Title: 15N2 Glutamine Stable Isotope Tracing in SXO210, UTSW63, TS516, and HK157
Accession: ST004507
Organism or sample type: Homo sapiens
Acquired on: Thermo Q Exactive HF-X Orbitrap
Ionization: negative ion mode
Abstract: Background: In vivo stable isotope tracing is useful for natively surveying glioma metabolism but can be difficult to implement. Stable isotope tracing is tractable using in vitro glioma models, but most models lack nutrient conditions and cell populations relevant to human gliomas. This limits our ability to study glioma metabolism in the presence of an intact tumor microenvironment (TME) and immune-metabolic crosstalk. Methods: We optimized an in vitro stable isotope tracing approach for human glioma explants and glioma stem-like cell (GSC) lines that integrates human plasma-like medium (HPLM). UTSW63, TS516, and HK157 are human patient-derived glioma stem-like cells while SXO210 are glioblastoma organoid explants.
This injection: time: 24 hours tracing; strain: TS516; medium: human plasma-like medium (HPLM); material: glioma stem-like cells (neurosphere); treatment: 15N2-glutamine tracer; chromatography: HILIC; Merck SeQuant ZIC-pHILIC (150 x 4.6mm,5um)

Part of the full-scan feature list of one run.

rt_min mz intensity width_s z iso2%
1.79 120.035 1.4e5 49 - -
1.79 183.926 1.3e5 7 - -
1.79 99.207 9.7e4 6 - -
1.79 77.647 7.4e4 6 - -
1.79 77.636 6.8e4 9 - -
1.79 78.967 6.0e4 25 - -
1.81 213.963 7.5e5 6 - -
1.81 112.985 4.6e5 16 - -
1.81 171.102 3.9e5 11 - -
1.81 148.999 2.8e5 178 - -
1.81 149.994 2.5e5 75 - -
1.81 121.004 2.0e5 166 - -
1.81 255.087 1.7e5 23 - -
1.81 116.035 1.0e5 22 - -
1.81 185.997 9.6e4 8 - -
1.81 497.167 9.1e4 23 - -
1.81 176.994 8.2e4 18 - -
1.81 210.005 6.3e4 62 - -
1.81 105.017 6.0e4 30 - -
1.83 165.013 2.3e5 159 - -
1.83 145.999 1.8e5 169 - -
1.83 153.020 1.8e5 25 - -
1.83 252.016 1.2e5 99 - -
1.83 449.249 1.1e5 23 - -
1.83 85.004 1.1e5 33 - -
1.85 197.010 3.7e5 150 - -
1.85 348.038 1.2e5 125 - -
1.85 791.563 7.3e4 15 - -
1.85 111.008 6.7e4 30 - -
1.85 717.527 6.4e4 14 - -
1.85 701.532 4.9e4 21 - -
1.87 174.007 3.8e5 48 - -
1.87 186.997 2.3e5 176 - -
1.87 224.864 1.2e5 8 - -
1.87 197.049 9.8e4 7 - -
1.87 184.026 8.9e4 9 - -
1.87 761.516 6.6e4 13 - -
1.87 750.544 6.3e4 12 - -
1.87 714.507 6.1e4 15 - -
1.87 768.555 5.3e4 8 - -
1.87 214.026 5.2e4 8 - -
1.87 291.200 5.0e4 13 - -
1.87 859.534 4.9e4 17 - -
1.87 180.005 4.8e4 27 - -
1.87 91.040 3.9e4 13 - -
1.87 298.156 3.8e4 8 - -
1.89 94.997 1.9e5 41 - -
1.89 213.018 1.9e5 43 - -
1.89 145.087 1.7e5 6 - -
1.89 138.002 1.1e5 15 - -
1.89 143.035 5.4e4 17 - -
1.89 621.304 5.4e4 15 - -
1.89 764.544 5.3e4 16 - -
1.89 101.079 4.8e4 13 - -
1.89 164.049 4.3e4 14 - -
1.91 285.126 4.0e5 16 1 -
1.91 96.970 1.9e5 101 - -
1.91 342.228 1.3e5 10 - -
1.91 314.197 8.4e4 6 - -
1.91 264.158 7.9e4 7 - -
1.91 96.985 7.4e4 18 - -
1.91 196.026 7.2e4 20 - -
1.91 94.977 6.7e4 7 - -
1.91 86.025 6.7e4 13 - -
1.91 99.020 6.6e4 7 - -
1.91 321.220 5.7e4 16 - -
1.91 156.007 4.8e4 17 - -
1.91 481.312 4.6e4 16 - -
1.91 297.243 4.5e4 12 - -
1.91 597.304 4.1e4 17 - -
1.91 179.056 3.9e4 37 - -
1.93 96.977 2.9e5 75 - -
1.93 160.010 2.8e5 60 - -
1.93 121.999 1.5e5 169 - -
1.93 136.948 8.5e4 41 - -
1.93 344.244 5.0e4 8 - -
1.93 225.149 5.0e4 8 - -
1.95 272.032 1.7e5 17 - -
1.95 249.077 1.3e5 25 - -
1.95 204.005 1.2e5 16 - -
1.95 137.012 5.4e4 110 - -
1.95 160.999 4.6e4 58 - -
1.97 367.052 1.8e5 179 - -
1.97 139.938 1.6e5 39 - -
1.97 188.951 1.5e5 5 - -
1.97 524.299 9.6e4 20 - -
1.97 154.087 8.5e4 6 - -
1.97 158.911 8.3e4 77 - -
1.97 210.064 7.8e4 10 - -
1.97 237.124 7.4e4 14 - -
1.97 317.091 6.9e4 6 - -
1.97 155.036 6.6e4 16 - -
1.97 358.223 6.5e4 12 - -
1.97 184.963 6.4e4 73 - -
1.97 138.941 5.3e4 17 - -
1.97 174.509 5.2e4 13 - -
1.97 316.213 5.2e4 12 - -
1.97 155.947 4.9e4 15 - -
1.97 373.045 4.6e4 9 - -
1.97 225.007 4.1e4 10 - -
1.97 209.003 3.7e4 7 - -
1.99 137.024 5.2e5 6 - -
1.99 199.007 4.4e5 6 - -
1.99 116.080 4.4e5 6 - -
1.99 241.072 3.6e5 13 2 -
1.99 157.123 3.0e5 291 - -
1.99 165.019 1.5e5 16 - -
1.99 115.053 1.3e5 6 - -
1.99 163.015 1.2e5 7 - -
1.99 452.278 1.1e5 22 - -
1.99 212.015 8.5e4 15 - -
1.99 115.099 7.1e4 7 - -
1.99 109.942 6.4e4 22 - -
1.99 185.998 5.7e4 17 - -
1.99 120.038 5.3e4 103 - -
1.99 157.006 4.4e4 12 - -
1.99 135.915 4.3e4 10 - -
1.99 123.020 3.7e4 41 - -
1.99 94.005 3.6e4 33 - -
2.01 217.026 4.6e5 20 1 -
2.01 95.980 4.4e5 128 - -
2.01 124.973 2.8e5 8 - -
2.01 232.924 1.8e5 31 - -
2.01 157.087 1.2e5 13 - -
2.01 391.285 1.2e5 13 - -
2.01 181.063 9.2e4 5 - -
2.01 234.064 8.3e4 7 - -
2.01 183.013 6.1e4 16 - -
2.01 222.975 5.8e4 14 - -
2.01 277.184 5.8e4 16 - -
2.01 232.979 5.5e4 15 - -
2.01 187.134 5.2e4 10 - -
2.01 159.066 4.7e4 13 - -
2.01 813.548 4.0e4 17 - -
2.01 185.947 3.8e4 78 - -
2.01 167.057 3.6e4 21 - -
2.02 228.160 4.2e5 6 - -
2.02 190.016 2.8e5 10 - -
2.02 163.076 2.7e5 6 - -
2.02 166.016 8.6e4 10 - -
2.02 185.014 7.2e4 5 - -
2.02 299.197 7.0e4 6 - -
2.02 250.039 6.1e4 6 - -
2.02 203.056 5.8e4 7 - -
2.02 360.239 5.7e4 7 - -
2.02 183.102 5.6e4 13 - -
2.02 215.021 5.1e4 22 - -
2.02 131.071 5.1e4 21 - -
2.02 479.297 4.7e4 10 - -
2.02 240.101 4.5e4 5 - -
2.02 139.015 4.0e4 17 - -
2.02 137.035 3.6e4 10 - -
2.02 810.528 3.6e4 7 - -
2.04 204.124 7.7e5 7 1 -
2.04 241.084 1.3e5 5 - -
2.04 171.066 6.5e4 17 - -
2.04 110.024 5.2e4 7 - -
2.04 155.009 4.4e4 24 - -
2.04 223.098 4.2e4 20 - -
2.08 94.998 1.5e5 10 - -
2.08 385.114 7.0e4 13 - -
2.08 136.045 5.7e4 14 - -
2.08 109.026 5.0e4 10 - -
2.08 230.032 4.3e4 64 - -
2.08 134.036 3.5e4 23 - -
2.10 121.040 2.9e5 6 - -
2.10 167.010 5.7e4 27 - -
2.10 80.012 3.5e4 7 - -
2.12 171.012 4.4e5 29 1 -
2.12 72.009 1.8e5 25 - -
2.12 134.996 9.9e4 13 - -
2.12 95.025 9.8e4 9 - -
2.12 225.024 6.7e4 36 - -
2.12 199.951 6.6e4 10 - -
2.12 384.985 5.9e4 24 - -
2.12 212.027 5.8e4 22 - -
2.12 244.982 4.7e4 86 - -
2.12 117.055 4.5e4 71 - -
2.14 159.031 8.6e4 16 - -
2.16 223.034 5.4e4 7 - -
2.16 73.031 4.1e4 7 - -
2.18 212.080 5.8e4 5 - -
2.18 74.025 4.9e4 38 - -
2.18 158.970 4.7e4 29 - -
2.18 240.016 3.9e4 83 - -
2.20 205.026 5.5e4 63 - -
2.20 126.031 5.1e4 72 - -
2.20 171.031 3.8e4 41 - -
2.20 136.969 3.7e4 40 - -
2.22 384.830 7.7e4 78 - -
2.22 166.016 5.2e4 7 - -
2.24 349.022 6.2e4 26 - -
2.24 212.075 6.2e4 41 - -
2.24 186.933 5.0e4 9 - -
2.24 185.998 4.8e4 8 - -
2.24 140.986 4.6e4 32 - -
2.24 203.021 3.9e4 40 - -
2.24 143.991 3.8e4 8 - -
2.26 160.949 7.2e4 87 - -
2.26 321.027 5.7e4 57 - -
